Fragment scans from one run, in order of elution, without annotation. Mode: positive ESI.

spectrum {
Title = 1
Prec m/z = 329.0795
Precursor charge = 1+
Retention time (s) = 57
#mz, Intensity
84.960, 18
102.971, 7
164.018, 5
189.997, 6
208.108, 9
209.111, 7
219.063, 19
224.996, 8
267.078, 13
281.060, 5
283.020, 16
283.073, 11
285.088, 21
301.030, 28
301.085, 100
303.046, 9
303.334, 5
311.068, 18
319.094, 40
329.082, 9
}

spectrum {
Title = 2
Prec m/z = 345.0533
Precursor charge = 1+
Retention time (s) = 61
#mz, Intensity
84.960, 7
219.075, 11
271.054, 5
299.043, 5
299.074, 7
301.062, 9
303.319, 4
317.058, 100
317.082, 28
335.092, 36
}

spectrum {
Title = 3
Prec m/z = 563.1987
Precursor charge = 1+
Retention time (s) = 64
#mz, Intensity
55.946, 5
109.138, 5
131.939, 6
174.204, 5
201.838, 6
217.108, 6
217.143, 20
217.177, 10
303.316, 9
337.088, 10
343.077, 100
353.061, 14
371.071, 8
535.202, 23
}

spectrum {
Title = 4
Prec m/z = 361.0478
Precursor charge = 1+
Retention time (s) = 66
#mz, Intensity
70.066, 2
209.000, 12
219.078, 4
227.011, 4
235.119, 4
240.991, 2
315.043, 6
317.058, 4
333.053, 100
343.214, 4
361.048, 3
}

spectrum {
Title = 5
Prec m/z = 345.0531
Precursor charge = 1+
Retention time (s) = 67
#mz, Intensity
84.960, 12
99.948, 3
137.071, 4
165.996, 4
192.930, 3
218.996, 13
271.053, 6
273.826, 3
299.013, 4
299.043, 7
299.075, 5
301.063, 12
317.055, 100
317.083, 91
335.048, 5
335.091, 73
}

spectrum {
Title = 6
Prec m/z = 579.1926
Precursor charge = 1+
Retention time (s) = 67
#mz, Intensity
70.066, 4
75.921, 3
193.133, 5
217.046, 4
217.083, 10
217.120, 3
217.238, 7
217.260, 10
235.733, 3
303.322, 5
323.051, 6
337.088, 10
341.060, 19
343.077, 9
343.767, 4
359.071, 100
369.057, 21
428.709, 4
533.189, 8
551.197, 22
}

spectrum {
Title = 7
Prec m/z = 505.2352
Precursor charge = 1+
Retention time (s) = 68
#mz, Intensity
84.960, 53
102.970, 11
193.133, 6
210.247, 7
219.081, 20
243.753, 5
267.101, 7
285.111, 28
297.131, 6
303.122, 18
313.106, 100
331.117, 21
348.713, 5
477.200, 9
}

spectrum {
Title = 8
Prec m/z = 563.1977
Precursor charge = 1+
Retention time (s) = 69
#mz, Intensity
54.021, 2
303.332, 6
325.066, 5
337.088, 8
343.077, 100
353.061, 13
371.073, 10
480.072, 2
535.204, 19
}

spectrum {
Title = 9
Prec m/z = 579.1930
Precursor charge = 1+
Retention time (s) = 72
#mz, Intensity
74.953, 6
153.925, 6
218.747, 14
218.771, 13
281.023, 6
303.321, 7
337.087, 14
343.077, 100
353.061, 10
359.072, 100
369.057, 13
387.069, 12
551.196, 33
}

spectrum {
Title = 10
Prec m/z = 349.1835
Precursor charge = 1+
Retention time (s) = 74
#mz, Intensity
136.063, 3
169.918, 2
191.119, 3
219.076, 10
334.087, 3
349.183, 100
}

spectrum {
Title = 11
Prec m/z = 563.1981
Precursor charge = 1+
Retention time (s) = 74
#mz, Intensity
63.078, 2
145.914, 2
201.020, 2
303.328, 4
325.065, 8
327.081, 2
337.087, 11
342.079, 3
343.029, 5
343.077, 100
353.061, 17
371.072, 8
486.345, 2
535.202, 19
}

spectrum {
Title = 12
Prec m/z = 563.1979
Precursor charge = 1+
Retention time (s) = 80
#mz, Intensity
303.337, 2
325.066, 4
327.079, 2
337.086, 9
343.077, 100
353.062, 14
371.071, 8
535.204, 17
}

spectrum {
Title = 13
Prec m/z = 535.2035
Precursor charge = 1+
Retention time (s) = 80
#mz, Intensity
54.010, 6
70.066, 7
77.963, 6
87.057, 9
88.077, 7
107.136, 5
218.017, 23
218.041, 13
259.069, 6
309.039, 7
315.063, 8
343.077, 100
535.198, 20
}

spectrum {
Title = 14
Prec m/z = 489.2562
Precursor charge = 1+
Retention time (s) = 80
#mz, Intensity
66.984, 5
193.134, 16
218.925, 25
226.920, 6
251.123, 6
261.110, 5
269.133, 9
279.119, 6
287.145, 22
297.129, 100
315.140, 47
}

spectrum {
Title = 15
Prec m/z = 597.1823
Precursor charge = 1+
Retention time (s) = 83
#mz, Intensity
132.966, 6
164.085, 5
216.964, 28
216.991, 16
241.767, 5
285.870, 5
303.318, 9
343.077, 100
353.062, 16
371.069, 10
569.186, 15
}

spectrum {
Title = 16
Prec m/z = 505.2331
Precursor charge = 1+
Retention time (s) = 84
#mz, Intensity
84.960, 68
102.971, 9
259.308, 2
267.102, 4
285.112, 38
289.262, 2
295.096, 11
303.121, 19
303.313, 3
303.344, 2
313.074, 2
313.107, 100
331.118, 26
479.650, 2
}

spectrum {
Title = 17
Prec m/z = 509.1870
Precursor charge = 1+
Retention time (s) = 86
#mz, Intensity
54.054, 5
62.890, 4
299.049, 9
303.338, 8
317.060, 100
317.100, 7
361.303, 5
509.185, 10
}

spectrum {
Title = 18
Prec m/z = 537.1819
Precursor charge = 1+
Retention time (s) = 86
#mz, Intensity
70.066, 8
93.073, 3
127.087, 3
193.133, 3
211.147, 3
216.896, 12
216.923, 7
229.152, 2
256.046, 3
262.055, 4
303.339, 5
309.092, 3
316.066, 3
317.019, 4
317.061, 100
327.054, 4
328.055, 3
337.088, 15
343.079, 13
345.073, 7
412.423, 3
509.186, 31
}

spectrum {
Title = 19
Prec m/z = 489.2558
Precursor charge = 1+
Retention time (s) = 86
#mz, Intensity
61.084, 5
71.065, 6
193.133, 13
219.089, 18
219.115, 9
269.134, 15
287.145, 18
297.129, 100
303.330, 10
315.141, 52
448.307, 6
}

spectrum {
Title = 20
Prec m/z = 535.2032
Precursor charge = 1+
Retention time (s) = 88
#mz, Intensity
105.044, 5
155.070, 5
219.082, 10
219.105, 13
263.307, 5
272.740, 5
309.087, 5
343.077, 100
489.598, 5
535.201, 25
}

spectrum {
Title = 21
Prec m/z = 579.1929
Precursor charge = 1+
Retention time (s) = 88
#mz, Intensity
70.066, 3
120.081, 3
193.134, 4
303.320, 2
309.093, 2
337.087, 13
343.076, 6
359.072, 100
369.056, 13
387.068, 5
533.184, 2
551.198, 23
}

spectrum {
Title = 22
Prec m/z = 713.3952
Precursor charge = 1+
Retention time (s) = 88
#mz, Intensity
60.957, 4
217.220, 26
217.246, 9
303.325, 11
418.205, 12
451.723, 5
489.246, 6
493.351, 5
572.248, 10
713.396, 100
}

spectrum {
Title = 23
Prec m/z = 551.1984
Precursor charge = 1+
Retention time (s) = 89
#mz, Intensity
70.066, 8
70.073, 5
218.113, 27
303.312, 7
341.062, 7
343.077, 24
359.072, 100
551.199, 33
}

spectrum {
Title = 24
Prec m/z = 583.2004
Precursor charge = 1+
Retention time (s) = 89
#mz, Intensity
70.066, 5
84.110, 5
182.872, 5
218.939, 19
230.904, 5
303.322, 5
359.073, 25
463.249, 29
583.199, 100
}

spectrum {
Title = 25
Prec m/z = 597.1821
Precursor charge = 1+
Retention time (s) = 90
#mz, Intensity
73.068, 5
77.916, 5
216.901, 35
261.805, 6
297.071, 5
303.327, 12
343.077, 100
353.062, 19
371.071, 8
527.794, 6
569.187, 13
}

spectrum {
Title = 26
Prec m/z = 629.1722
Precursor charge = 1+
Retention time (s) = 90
#mz, Intensity
50.963, 4
96.108, 5
303.321, 8
359.072, 100
369.057, 24
387.068, 6
391.077, 4
401.029, 5
409.087, 8
415.505, 4
504.230, 6
601.180, 14
}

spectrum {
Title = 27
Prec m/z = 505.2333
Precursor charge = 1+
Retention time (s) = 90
#mz, Intensity
84.960, 62
102.971, 8
267.101, 5
285.112, 32
295.096, 9
303.122, 16
313.107, 100
331.117, 27
336.125, 3
503.220, 2
}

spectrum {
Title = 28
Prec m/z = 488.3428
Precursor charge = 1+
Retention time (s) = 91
#mz, Intensity
57.071, 9
74.097, 100
89.060, 4
219.108, 16
303.346, 5
}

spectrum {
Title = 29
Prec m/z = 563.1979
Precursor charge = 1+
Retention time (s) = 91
#mz, Intensity
70.066, 2
218.072, 3
325.067, 4
337.087, 8
343.077, 100
353.061, 14
371.073, 7
535.203, 16
}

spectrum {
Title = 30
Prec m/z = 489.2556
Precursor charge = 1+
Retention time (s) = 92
#mz, Intensity
109.107, 2
165.138, 3
193.134, 17
225.147, 2
251.124, 9
254.122, 3
269.135, 11
279.120, 8
287.145, 24
297.129, 100
303.316, 3
315.140, 50
320.142, 2
382.370, 2
461.259, 6
479.271, 7
}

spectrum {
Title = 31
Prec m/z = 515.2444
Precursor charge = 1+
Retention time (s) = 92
#mz, Intensity
57.033, 4
74.970, 4
77.006, 3
101.109, 4
143.976, 3
193.134, 4
303.336, 4
323.119, 5
341.080, 9
361.386, 4
423.235, 6
451.228, 12
469.238, 6
487.218, 6
497.234, 21
515.243, 100
}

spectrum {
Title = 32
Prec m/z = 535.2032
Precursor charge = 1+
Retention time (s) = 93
#mz, Intensity
52.974, 3
82.005, 3
97.028, 4
211.143, 4
219.755, 10
297.070, 3
303.347, 3
325.066, 4
341.079, 3
343.030, 7
343.077, 100
503.237, 3
535.203, 24
}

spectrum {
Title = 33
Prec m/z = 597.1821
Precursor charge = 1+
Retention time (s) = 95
#mz, Intensity
303.316, 3
303.350, 4
325.066, 5
327.076, 2
332.689, 2
343.077, 100
353.061, 18
371.074, 10
487.198, 2
515.934, 2
517.221, 7
535.985, 2
538.731, 2
542.059, 2
551.180, 2
569.190, 12
}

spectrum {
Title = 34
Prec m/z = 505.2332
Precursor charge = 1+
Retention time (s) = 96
#mz, Intensity
84.960, 54
102.971, 9
193.133, 3
267.102, 6
285.112, 30
295.095, 11
303.123, 16
313.064, 4
313.107, 100
313.150, 3
331.118, 23
336.123, 2
}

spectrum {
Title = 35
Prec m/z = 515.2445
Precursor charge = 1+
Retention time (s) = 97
#mz, Intensity
70.066, 4
207.936, 4
217.102, 28
303.340, 7
323.115, 4
341.080, 8
451.226, 11
469.236, 7
479.222, 6
497.231, 19
515.245, 100
}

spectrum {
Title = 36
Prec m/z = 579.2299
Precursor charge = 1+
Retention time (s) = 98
#mz, Intensity
70.066, 10
180.921, 5
219.100, 19
240.799, 6
264.211, 6
303.335, 9
325.064, 8
343.076, 100
353.063, 12
371.072, 9
387.069, 16
551.237, 18
}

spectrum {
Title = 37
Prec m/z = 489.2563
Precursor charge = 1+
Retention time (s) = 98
#mz, Intensity
193.134, 20
217.916, 22
251.123, 8
267.297, 4
269.136, 13
279.120, 9
280.848, 4
287.145, 24
297.130, 100
303.331, 6
315.140, 54
479.271, 9
483.093, 4
}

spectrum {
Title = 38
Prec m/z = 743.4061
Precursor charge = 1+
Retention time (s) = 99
#mz, Intensity
141.129, 5
303.328, 13
307.138, 10
343.077, 7
434.200, 7
574.296, 100
699.387, 7
743.407, 62
}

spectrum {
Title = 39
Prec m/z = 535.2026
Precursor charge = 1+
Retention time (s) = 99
#mz, Intensity
70.066, 3
213.983, 3
216.934, 21
267.243, 3
271.700, 3
288.070, 3
297.070, 4
303.338, 6
325.066, 6
343.030, 6
343.077, 100
383.978, 3
535.198, 25
}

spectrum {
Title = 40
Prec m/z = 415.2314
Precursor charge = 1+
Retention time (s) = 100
#mz, Intensity
58.901, 3
70.066, 4
72.100, 3
84.081, 4
89.060, 4
98.000, 3
200.926, 3
213.137, 3
217.145, 25
303.336, 6
383.205, 100
}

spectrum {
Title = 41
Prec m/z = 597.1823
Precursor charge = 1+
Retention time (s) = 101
#mz, Intensity
303.309, 2
307.057, 2
325.064, 6
342.082, 2
343.077, 100
353.061, 17
371.072, 10
569.189, 12
}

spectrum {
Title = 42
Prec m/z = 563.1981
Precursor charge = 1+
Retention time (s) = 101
#mz, Intensity
70.066, 3
217.830, 8
297.072, 2
301.083, 5
325.067, 6
337.087, 8
341.080, 5
343.077, 100
353.060, 17
371.071, 8
535.203, 19
}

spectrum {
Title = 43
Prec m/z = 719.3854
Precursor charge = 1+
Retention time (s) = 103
#mz, Intensity
61.997, 3
79.930, 4
83.085, 3
88.883, 4
234.122, 5
267.920, 4
276.118, 4
303.320, 7
389.952, 4
459.231, 8
480.258, 21
572.312, 5
719.385, 100
}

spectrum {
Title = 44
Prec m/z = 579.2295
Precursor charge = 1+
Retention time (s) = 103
#mz, Intensity
297.071, 2
303.315, 2
325.067, 5
343.077, 100
353.061, 13
371.072, 6
551.234, 19
}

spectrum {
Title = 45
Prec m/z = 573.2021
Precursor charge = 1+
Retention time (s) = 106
#mz, Intensity
84.960, 3
161.037, 2
219.254, 10
283.077, 8
301.086, 100
301.120, 2
303.341, 3
315.105, 3
319.096, 34
329.082, 51
347.092, 10
}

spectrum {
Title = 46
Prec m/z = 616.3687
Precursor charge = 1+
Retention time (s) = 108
#mz, Intensity
64.925, 4
84.068, 3
193.131, 5
217.787, 19
277.033, 4
292.200, 4
303.332, 6
391.268, 17
566.332, 7
584.341, 100
616.374, 31
}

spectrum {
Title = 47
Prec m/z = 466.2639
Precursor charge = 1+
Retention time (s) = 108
#mz, Intensity
70.066, 5
219.111, 14
250.151, 5
296.160, 4
321.188, 11
325.126, 5
393.175, 9
410.199, 4
466.264, 100
}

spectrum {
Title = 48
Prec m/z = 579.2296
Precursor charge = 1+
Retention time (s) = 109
#mz, Intensity
217.168, 5
270.060, 2
303.335, 2
325.066, 3
343.077, 100
353.062, 16
371.073, 3
551.233, 19
}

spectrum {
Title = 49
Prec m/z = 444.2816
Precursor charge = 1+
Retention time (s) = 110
#mz, Intensity
81.083, 15
86.097, 72
141.066, 49
144.102, 47
157.133, 66
185.128, 43
189.123, 100
215.139, 32
235.118, 19
243.134, 19
260.159, 24
303.328, 41
423.837, 18
441.848, 24
}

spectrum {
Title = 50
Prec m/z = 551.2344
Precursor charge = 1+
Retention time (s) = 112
#mz, Intensity
70.066, 6
72.082, 2
129.102, 3
213.124, 5
270.060, 4
279.063, 3
288.071, 3
297.070, 3
303.320, 5
325.068, 12
325.115, 5
342.080, 2
343.077, 100
551.241, 17
}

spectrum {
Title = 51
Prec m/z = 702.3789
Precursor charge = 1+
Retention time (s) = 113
#mz, Intensity
201.147, 3
276.749, 3
303.332, 6
353.141, 5
402.216, 4
406.169, 7
446.233, 5
450.197, 15
492.238, 5
517.686, 4
542.355, 5
545.270, 9
563.275, 16
589.298, 32
668.917, 4
702.380, 100
}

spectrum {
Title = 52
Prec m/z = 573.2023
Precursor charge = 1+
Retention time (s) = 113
#mz, Intensity
216.949, 5
216.974, 13
283.075, 8
301.086, 100
303.327, 4
319.097, 33
329.082, 29
345.074, 3
347.091, 6
418.242, 17
}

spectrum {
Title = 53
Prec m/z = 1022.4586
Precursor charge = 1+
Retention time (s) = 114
#mz, Intensity
71.917, 3
191.941, 2
203.069, 2
217.134, 12
217.160, 7
303.340, 4
771.680, 3
819.312, 3
886.427, 5
888.393, 3
914.428, 10
930.457, 9
958.459, 100
1022.458, 23
}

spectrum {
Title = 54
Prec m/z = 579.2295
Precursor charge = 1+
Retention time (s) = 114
#mz, Intensity
325.066, 3
343.077, 100
353.062, 16
371.072, 2
551.234, 18
}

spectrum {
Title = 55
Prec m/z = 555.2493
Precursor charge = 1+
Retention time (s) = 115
#mz, Intensity
70.066, 12
122.952, 5
283.077, 6
301.087, 100
303.325, 10
312.325, 5
319.098, 54
329.082, 36
347.094, 12
}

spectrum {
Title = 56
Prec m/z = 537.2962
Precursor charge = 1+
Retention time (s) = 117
#mz, Intensity
72.081, 2
84.960, 68
102.971, 11
151.809, 2
217.133, 12
283.133, 19
301.143, 59
302.338, 2
303.314, 3
311.128, 10
319.154, 41
324.159, 3
329.138, 100
347.149, 42
352.153, 5
434.962, 3
509.302, 3
}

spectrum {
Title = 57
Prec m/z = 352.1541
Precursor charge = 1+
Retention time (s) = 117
#mz, Intensity
84.960, 100
86.097, 2
102.971, 14
120.981, 3
121.065, 4
136.062, 3
216.922, 11
283.133, 14
301.144, 48
303.338, 3
306.116, 2
311.130, 5
319.154, 33
324.075, 2
329.139, 57
347.149, 21
}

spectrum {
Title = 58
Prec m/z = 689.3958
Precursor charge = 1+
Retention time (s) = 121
#mz, Intensity
70.066, 11
178.173, 6
219.099, 25
303.323, 8
361.219, 9
418.244, 21
489.275, 7
533.307, 7
590.325, 8
645.361, 7
669.172, 6
689.398, 100
}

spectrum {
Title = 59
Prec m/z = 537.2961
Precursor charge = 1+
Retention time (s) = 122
#mz, Intensity
84.960, 79
102.971, 11
120.981, 2
265.125, 4
283.133, 20
301.143, 67
301.183, 2
311.126, 9
319.154, 44
329.138, 100
343.154, 2
347.149, 44
352.155, 3
509.306, 2
}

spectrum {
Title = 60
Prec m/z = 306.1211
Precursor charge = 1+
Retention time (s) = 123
#mz, Intensity
55.055, 3
69.071, 3
71.050, 3
135.092, 2
136.062, 100
136.094, 2
301.143, 4
306.123, 23
}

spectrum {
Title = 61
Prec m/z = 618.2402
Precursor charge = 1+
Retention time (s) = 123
#mz, Intensity
130.065, 5
228.014, 4
235.019, 16
303.324, 2
346.065, 5
364.077, 51
382.088, 100
392.072, 21
572.234, 4
}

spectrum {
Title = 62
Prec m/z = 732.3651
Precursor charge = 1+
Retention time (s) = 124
#mz, Intensity
407.486, 3
591.288, 3
633.339, 3
688.365, 3
704.373, 13
732.366, 100
}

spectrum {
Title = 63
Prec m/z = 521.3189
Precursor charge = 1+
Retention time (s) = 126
#mz, Intensity
70.066, 4
86.097, 5
122.929, 3
154.162, 3
167.118, 4
209.165, 6
239.088, 16
251.161, 4
257.098, 9
267.155, 24
285.166, 43
295.151, 6
303.176, 16
303.328, 7
313.161, 74
331.126, 5
331.171, 100
465.333, 4
467.879, 3
493.327, 4
511.333, 26
521.316, 9
}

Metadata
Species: Staphylococcus
Instrument: Q Exactive HF
Study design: Butanol-extracted peptides from bacterial culture supernatants of Staphylococcus were analysed by non-targeted LC-MS/MS. The design includes heterologous expression of an antimicrobial peptide gene cluster and knockouts of individual cluster genes, plus cultures in different media.
Preparation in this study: Butanol extraction of culture supernatant; LC-MS/MS on Q Exactive HF.
Sample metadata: medium: BHI
Dataset: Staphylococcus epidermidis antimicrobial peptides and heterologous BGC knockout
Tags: Antimicrobial Peptides, Non-targeted Metabolomics
MassIVE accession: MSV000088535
